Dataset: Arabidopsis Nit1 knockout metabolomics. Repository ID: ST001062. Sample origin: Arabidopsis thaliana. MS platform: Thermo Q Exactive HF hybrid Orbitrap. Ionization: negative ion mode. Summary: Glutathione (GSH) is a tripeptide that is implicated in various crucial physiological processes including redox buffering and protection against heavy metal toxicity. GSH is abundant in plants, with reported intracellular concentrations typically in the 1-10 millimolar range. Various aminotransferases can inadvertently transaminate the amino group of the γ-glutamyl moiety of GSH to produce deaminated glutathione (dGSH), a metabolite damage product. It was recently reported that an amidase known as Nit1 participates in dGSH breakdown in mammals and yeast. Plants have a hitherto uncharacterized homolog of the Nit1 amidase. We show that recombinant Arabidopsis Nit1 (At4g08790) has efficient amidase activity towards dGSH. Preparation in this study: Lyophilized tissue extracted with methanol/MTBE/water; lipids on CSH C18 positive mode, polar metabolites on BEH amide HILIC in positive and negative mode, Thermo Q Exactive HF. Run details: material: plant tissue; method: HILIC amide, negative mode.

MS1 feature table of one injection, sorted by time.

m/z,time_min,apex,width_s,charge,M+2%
338.110,7.61,2.2e5,3,-,-
73.028,7.61,2.0e5,4,-,-
423.029,7.61,4.9e5,6,-,-
207.051,7.61,4.4e5,5,-,-
250.979,7.61,3.8e5,5,-,-
272.961,7.61,3.4e5,4,-,-
160.061,7.61,3.2e5,5,-,-
297.047,7.61,2.2e5,4,-,-
182.990,7.62,2.7e6,5,1,-
325.057,7.62,2.2e6,3,1,-
289.020,7.62,8.2e5,2,-,-
209.045,7.62,7.7e5,3,-,-
216.051,7.62,6.4e5,3,-,-
307.031,7.62,4.2e5,2,-,-
223.029,7.62,3.7e5,3,-,-
296.071,7.62,2.5e5,3,-,-
133.066,7.63,1.8e6,3,-,-
144.066,7.63,2.2e5,3,-,-
206.082,7.63,2.0e5,3,-,-
438.036,7.63,3.2e6,6,-,-
172.024,7.63,1.4e6,3,-,-
357.083,7.63,1.4e6,3,1,-
414.068,7.63,1.4e6,3,-,-
158.082,7.63,6.0e5,3,-,-
244.046,7.63,5.5e5,3,-,-
216.087,7.63,5.1e5,2,-,-
313.018,7.63,4.4e5,4,-,-
177.886,7.63,4.2e5,4,-,-
130.086,7.63,3.6e5,3,-,-
339.109,7.63,3.3e5,3,-,-
100.039,7.63,3.0e5,2,-,-
174.040,7.63,2.8e5,3,-,-
160.024,7.63,2.7e5,3,-,-
373.078,7.63,2.5e5,2,-,-
219.051,7.63,2.4e5,3,-,-
86.000,7.63,2.2e5,3,-,-
422.026,7.64,3.3e6,6,-,-
111.008,7.64,3.0e6,3,-,-
89.023,7.64,2.3e6,3,1,-
91.002,7.64,1.9e6,8,-,-
295.067,7.64,1.8e6,4,-,-
188.056,7.64,1.5e6,3,-,-
142.050,7.64,1.4e6,3,-,-
392.120,7.64,8.7e5,3,-,-
189.076,7.64,7.9e5,3,-,-
499.167,7.64,7.9e5,3,-,-
325.078,7.64,7.9e5,5,-,-
252.996,7.64,7.7e5,3,-,-
501.089,7.64,7.4e5,3,1,-
321.046,7.64,7.0e5,3,-,-
361.067,7.64,6.9e5,4,-,-
383.099,7.64,5.9e5,3,-,-
167.020,7.64,5.2e5,5,-,-
116.071,7.64,5.0e5,8,-,-
339.094,7.64,4.6e5,3,-,-
424.021,7.64,3.8e5,6,-,-
114.055,7.64,3.5e5,5,-,-
362.073,7.64,3.2e5,2,-,-
574.035,7.64,2.8e5,2,-,-
723.143,7.64,2.8e5,6,-,-
227.020,7.64,2.1e5,2,-,-
305.045,7.65,1.2e6,3,-,-
355.089,7.65,1.0e6,3,1,-
117.018,7.65,3.1e5,3,-,-
367.052,7.66,3.7e5,3,-,-
367.088,7.66,2.5e5,3,-,-
193.035,7.66,4.2e5,8,-,-
185.021,7.67,6.2e5,3,-,-
260.003,7.67,3.8e5,5,-,-
193.071,7.67,2.5e5,5,-,-
167.017,7.67,2.4e5,2,-,-
199.981,7.67,2.3e5,4,-,-
191.056,7.68,1.5e6,7,-,-
242.052,7.68,9.3e5,3,-,-
360.115,7.68,7.7e5,2,-,-
244.029,7.68,5.8e5,2,-,-
215.032,7.68,4.3e5,3,-,-
119.034,7.69,1.3e6,2,1,-
316.089,7.69,8.3e5,2,-,-
315.094,7.69,8.1e5,2,1,-
299.099,7.69,7.2e5,2,1,-
359.120,7.69,3.9e5,2,-,-
253.093,7.69,2.6e5,2,-,-
189.996,7.69,2.3e5,5,-,-
245.043,7.69,3.1e6,3,1,29
97.011,7.69,2.3e6,3,1,-
209.066,7.69,2.0e6,3,1,-
91.002,7.69,1.9e6,3,-,-
236.005,7.69,6.5e5,3,-,-
226.996,7.69,4.7e5,3,-,-
302.073,7.70,3.0e6,3,1,-
146.965,7.70,2.8e6,5,-,-
129.990,7.70,2.7e6,1,-,-
174.022,7.70,9.5e5,2,-,-
218.049,7.70,8.0e5,2,-,-
114.001,7.70,4.8e5,2,-,-
275.054,7.70,3.1e5,2,-,-
248.060,7.70,2.9e5,3,-,-
232.065,7.70,2.9e5,2,-,-
139.021,7.70,2.9e5,3,-,-
191.035,7.70,2.9e5,2,-,-
131.988,7.70,2.6e5,2,-,-
202.018,7.72,2.1e6,2,1,-
273.044,7.72,2.3e5,3,-,-
89.023,7.73,1.1e6,3,-,-
309.119,7.73,6.4e5,5,1,-
154.998,7.73,6.0e5,4,-,-
215.019,7.73,4.3e5,4,1,-
309.047,7.73,3.3e5,5,1,-
132.066,7.73,3.0e5,4,-,-
277.020,7.73,2.5e5,3,-,-
254.031,7.73,2.2e5,2,-,-
105.018,7.74,1.2e6,3,-,-
103.003,7.74,4.4e5,7,-,-
260.024,7.74,3.3e5,2,-,-
112.987,7.74,2.6e5,4,-,-
259.010,7.74,2.4e5,3,1,-
175.035,7.75,3.4e5,2,-,-
202.035,7.76,2.4e6,4,1,2
132.985,7.76,8.4e5,8,-,-
217.992,7.77,2.8e6,20,-,-
91.002,7.77,2.0e6,15,-,-
289.018,7.77,1.4e6,14,1,-
133.008,7.77,7.1e5,3,-,-
304.992,7.77,2.0e5,13,-,-
105.018,7.78,8.0e5,8,-,-
133.039,7.78,5.4e5,4,-,-
130.050,7.79,1.1e6,2,1,-
119.034,7.80,1.0e6,3,-,-
88.039,7.80,2.8e5,2,-,-
205.035,7.80,5.5e5,5,1,-
161.045,7.81,1.2e6,6,1,-
133.007,7.82,6.8e5,8,-,-
130.050,7.82,4.1e5,3,-,-
261.073,7.82,2.4e5,3,-,-
133.041,7.83,7.7e5,6,-,-
314.089,7.83,5.5e5,2,1,-
162.022,7.83,5.0e5,3,-,-
270.099,7.83,3.1e5,2,-,-
435.135,7.84,5.7e5,2,1,-
191.056,7.86,1.2e6,5,1,-
173.008,7.86,1.2e6,2,1,-
101.023,7.86,4.9e5,6,-,-
174.040,7.86,3.3e5,4,-,-
111.008,7.86,2.8e5,2,-,-
353.099,7.87,3.5e5,2,-,-
594.169,7.87,2.9e5,3,1,-
523.142,7.87,2.4e5,3,1,-
506.152,7.88,2.0e5,3,1,-
132.984,7.90,4.4e5,2,-,-
337.078,7.90,3.4e5,2,-,-
233.966,7.91,2.2e5,15,-,-
130.050,7.95,6.3e5,1,-,-
411.079,7.95,4.3e5,2,-,-
225.004,7.96,1.6e6,12,-,-
91.058,7.96,9.5e5,4,-,-
72.992,7.96,8.4e5,4,-,-
179.001,7.96,7.2e5,4,-,-
252.055,7.96,3.9e5,2,-,-
131.158,7.96,3.4e5,3,-,-
201.068,7.96,3.1e5,2,-,-
308.992,7.96,3.0e5,5,-,-
373.099,7.96,2.7e5,5,-,-
295.067,7.96,2.4e5,3,-,-
487.131,7.96,2.1e5,2,-,-
85.028,7.96,2.0e5,4,-,-
146.965,7.97,3.1e6,4,-,-
165.040,7.97,2.5e6,2,-,-
130.050,7.97,2.3e6,2,1,-
163.060,7.97,2.3e6,3,-,-
89.023,7.97,2.3e6,4,1,-
71.013,7.97,2.1e6,4,-,-
305.045,7.97,1.6e6,4,1,-
207.051,7.97,1.3e6,4,1,19
175.060,7.97,7.0e5,4,-,-
254.015,7.97,6.0e5,4,-,-
105.018,7.97,5.6e5,3,-,-
163.024,7.97,4.9e5,10,-,-
111.019,7.97,4.6e5,3,-,-
277.055,7.97,3.5e5,10,-,-
325.057,7.97,3.0e5,4,-,-
117.018,7.97,2.8e5,9,-,-
128.959,7.97,2.6e5,7,-,-
269.070,7.97,2.4e5,3,-,-
248.922,7.97,2.2e5,5,-,-
116.927,7.97,2.2e5,4,-,-
192.023,7.97,2.2e5,4,-,-
103.003,7.97,2.1e5,5,-,-
144.029,7.97,2.0e5,6,-,-
287.052,7.97,2.0e6,2,1,-
129.975,7.97,3.6e5,4,-,-
132.592,7.98,3.0e5,4,-,-
131.160,7.99,2.1e5,6,-,-
679.171,7.99,2.0e5,2,2,-
294.045,8.00,9.2e5,9,1,-
101.023,8.00,6.2e5,9,-,-
133.435,8.00,2.7e5,4,-,-
289.018,8.01,8.2e5,4,1,-
365.070,8.01,2.9e5,7,-,-
346.099,8.05,2.3e6,2,1,3
329.109,8.05,2.0e6,2,1,2
283.104,8.05,1.3e6,2,1,-
599.133,8.05,1.0e6,2,1,10
493.178,8.05,6.0e5,3,1,-
523.080,8.05,5.1e5,2,1,-
159.077,8.05,4.7e5,3,-,-
319.080,8.05,2.3e5,2,-,-
452.054,8.05,2.1e6,2,1,8
435.064,8.05,1.0e6,2,1,-
425.035,8.05,3.1e5,2,-,-
581.086,8.05,3.1e5,2,1,-
389.059,8.05,2.0e5,3,-,-
91.002,8.06,2.0e6,12,-,-
210.007,8.06,1.4e6,2,-,-
101.023,8.06,7.5e5,2,-,-
239.077,8.07,1.6e6,3,1,-
112.984,8.07,8.0e5,5,-,-
275.054,8.07,5.2e5,3,1,-
113.023,8.07,2.2e5,5,-,-
449.152,8.08,1.1e6,3,1,-
351.070,8.08,2.0e5,2,-,-
213.078,8.10,2.7e5,19,-,-
173.092,8.12,3.9e5,3,-,-
252.026,8.12,2.2e5,3,-,-
134.906,8.12,2.2e5,2,-,-
74.023,8.13,2.8e6,3,-,-
179.055,8.13,2.5e6,5,1,-
259.091,8.13,1.9e6,3,1,-
305.045,8.13,1.7e6,4,1,4
149.045,8.13,1.7e6,6,-,-
89.023,8.13,1.5e6,8,-,-
71.013,8.13,1.3e6,7,-,-
203.028,8.13,1.1e6,5,-,-
129.018,8.13,9.3e5,5,-,-
110.984,8.13,9.2e5,5,-,-
72.992,8.13,8.2e5,4,-,-
223.028,8.13,7.4e5,4,-,-
204.087,8.13,6.4e5,3,-,-
275.065,8.13,4.2e5,3,1,-
175.060,8.13,4.2e5,4,-,-
72.008,8.13,4.1e5,4,-,-
419.141,8.13,3.1e5,5,1,-
258.979,8.13,2.8e5,3,-,-
136.032,8.13,2.5e5,4,-,-
78.958,8.13,2.4e5,6,-,-
131.159,8.13,2.1e5,3,-,-
209.120,8.13,2.0e5,3,-,-
119.053,8.14,3.0e6,2,1,-
208.061,8.14,2.6e6,2,-,-
186.038,8.14,5.2e5,7,-,-
189.004,8.14,3.2e5,3,-,-
230.043,8.14,3.1e5,2,-,-
325.057,8.14,3.0e5,4,1,-
195.962,8.14,2.7e5,5,-,-
294.029,8.14,2.2e5,3,-,-
207.014,8.14,2.0e5,3,-,-
254.015,8.15,3.9e5,5,-,-
308.992,8.15,3.3e5,4,-,-
304.034,8.15,2.9e5,2,1,-
203.103,8.15,2.5e5,2,-,-
385.045,8.15,2.1e5,4,-,-
250.039,8.15,3.6e5,4,-,-
568.084,8.15,3.4e5,2,-,-
248.922,8.15,3.2e5,12,-,-
332.084,8.15,3.2e5,2,-,-
161.045,8.16,2.5e6,2,1,-
119.034,8.16,2.1e6,2,-,-
101.023,8.16,8.9e5,7,-,-
310.057,8.16,2.0e5,3,-,-
274.055,8.17,2.3e5,3,-,-
182.056,8.17,2.3e5,2,-,-
116.034,8.19,1.3e6,2,-,-
289.018,8.19,6.1e5,7,1,-
231.099,8.21,7.4e5,3,1,-
132.066,8.22,2.6e5,3,-,-
271.069,8.23,4.5e5,3,-,-
317.063,8.23,4.1e5,3,-,-
388.089,8.23,2.0e5,2,-,-
300.073,8.24,1.3e6,3,1,-
256.083,8.24,8.9e5,3,1,-
122.024,8.24,4.4e5,3,-,-
273.073,8.24,2.6e5,3,-,-
91.002,8.25,1.9e6,8,-,-
89.023,8.26,9.9e5,5,-,-
308.992,8.26,3.3e5,2,-,-
250.018,8.26,2.5e5,9,-,-
128.034,8.27,2.4e6,20,-,-
146.965,8.27,2.2e6,5,-,-
71.012,8.27,1.0e6,3,-,-
255.055,8.27,8.3e5,4,1,5
227.937,8.27,5.0e5,10,-,-
243.062,8.27,4.3e5,4,1,-
335.026,8.27,3.7e5,5,1,-
173.093,8.27,2.4e5,2,-,-
160.061,8.28,1.6e6,2,1,-
131.034,8.28,3.1e5,6,-,-
204.051,8.28,2.7e5,2,-,-
331.948,8.28,2.7e5,9,-,-
129.975,8.28,2.6e5,3,-,-
321.083,8.28,2.2e5,8,-,-
245.114,8.29,2.7e5,3,-,-
607.174,8.29,2.4e5,2,-,-
311.045,8.30,1.3e6,5,1,-
132.985,8.30,1.1e6,6,-,-
188.941,8.30,2.0e5,4,-,-
281.088,8.31,7.7e5,3,-,-
61.986,8.31,7.2e5,4,-,-
460.168,8.31,4.4e5,4,-,-
623.206,8.31,3.0e5,4,-,-
133.004,8.31,2.9e5,6,-,-
118.783,8.31,2.5e5,3,-,-
515.162,8.31,2.4e5,3,-,-
97.029,8.31,2.4e5,3,-,-
96.778,8.32,1.6e6,3,-,-
477.147,8.32,1.0e6,3,1,-
96.780,8.32,8.2e5,3,-,-
101.026,8.32,7.6e5,4,-,-
241.012,8.32,6.4e5,3,-,-
491.162,8.32,6.1e5,3,-,-
85.277,8.32,5.6e5,3,-,-
101.028,8.32,4.1e5,4,-,-
75.914,8.32,3.5e5,3,-,-
85.279,8.32,3.0e5,3,-,-
505.178,8.32,2.5e5,2,-,-
551.184,8.32,3.3e6,5,1,6
507.157,8.32,2.8e6,4,1,-
187.941,8.32,1.5e6,6,-,-
89.023,8.32,1.1e6,7,-,-
583.129,8.32,9.4e5,3,1,-
729.232,8.32,5.3e5,3,-,-
229.937,8.32,3.1e5,6,-,-
147.029,8.33,2.4e6,8,-,-
549.168,8.33,1.1e6,5,1,-
133.042,8.33,1.0e6,7,-,-
455.102,8.33,9.5e5,5,1,-
101.023,8.33,6.4e5,6,-,-
521.173,8.33,5.6e5,4,1,-
232.931,8.33,5.3e5,6,-,-
431.104,8.33,3.6e5,4,-,-
72.992,8.33,3.6e5,9,-,-
663.200,8.33,3.4e5,2,-,-
113.023,8.33,2.1e5,7,-,-
533.137,8.34,1.8e6,6,1,-
305.045,8.34,1.4e6,4,1,-
588.156,8.34,9.7e5,2,1,-
160.061,8.34,9.0e5,3,-,-
353.036,8.34,7.5e5,8,-,-
502.178,8.34,5.8e5,2,-,-
453.102,8.34,4.3e5,2,-,-
439.086,8.34,3.6e5,5,-,-
471.076,8.34,2.9e5,4,-,-
243.062,8.34,2.7e5,4,-,-
335.026,8.34,2.6e5,2,-,-
497.113,8.34,2.5e5,5,-,-
513.146,8.34,2.4e5,5,-,-
534.187,8.34,2.1e5,2,-,-
223.028,8.34,2.1e5,5,-,-
311.099,8.34,2.1e5,2,-,-
192.069,8.35,4.9e5,3,-,-
112.984,8.36,5.6e5,1,-,-
352.065,8.37,4.7e5,3,-,-
246.038,8.37,2.0e5,6,-,-
538.179,8.38,7.3e5,2,1,-
560.160,8.38,2.1e5,2,1,-
129.975,8.38,2.1e5,6,-,-
359.120,8.39,3.1e6,3,1,4
447.136,8.39,8.8e5,3,1,-
349.091,8.39,6.0e5,3,1,36
112.984,8.39,5.7e5,5,-,-
479.162,8.39,3.8e5,3,-,-
523.189,8.39,3.8e5,3,1,-
505.142,8.39,3.4e5,3,1,-
213.078,8.39,2.8e5,9,-,-
189.088,8.40,1.2e6,3,1,-
133.042,8.40,4.8e5,3,-,-
91.002,8.41,2.0e6,12,-,-
146.965,8.42,1.7e6,5,-,-
289.018,8.42,2.6e5,3,-,-
294.045,8.42,2.1e5,4,-,-
217.992,8.42,1.4e6,3,1,-
203.103,8.42,5.2e5,3,-,-
164.038,8.42,4.6e5,2,-,-
335.062,8.42,2.8e5,6,-,-
250.018,8.42,2.1e5,4,-,-
330.021,8.43,4.8e5,2,-,-
237.062,8.43,4.7e5,4,-,-
587.161,8.44,1.0e6,2,1,-
559.165,8.44,2.7e5,2,-,-
105.018,8.45,4.2e5,4,-,-
413.095,8.46,5.6e5,3,-,-
487.179,8.46,3.5e5,5,-,-
459.184,8.46,2.0e5,3,-,-
61.260,8.47,2.7e6,3,-,-
89.023,8.47,1.7e6,6,-,-
61.261,8.47,1.5e6,3,-,-
109.040,8.47,1.3e6,3,-,-
502.147,8.47,1.2e6,3,-,-
242.080,8.47,1.1e6,3,-,-
78.958,8.47,1.1e6,2,-,-
171.005,8.47,7.8e5,2,-,-
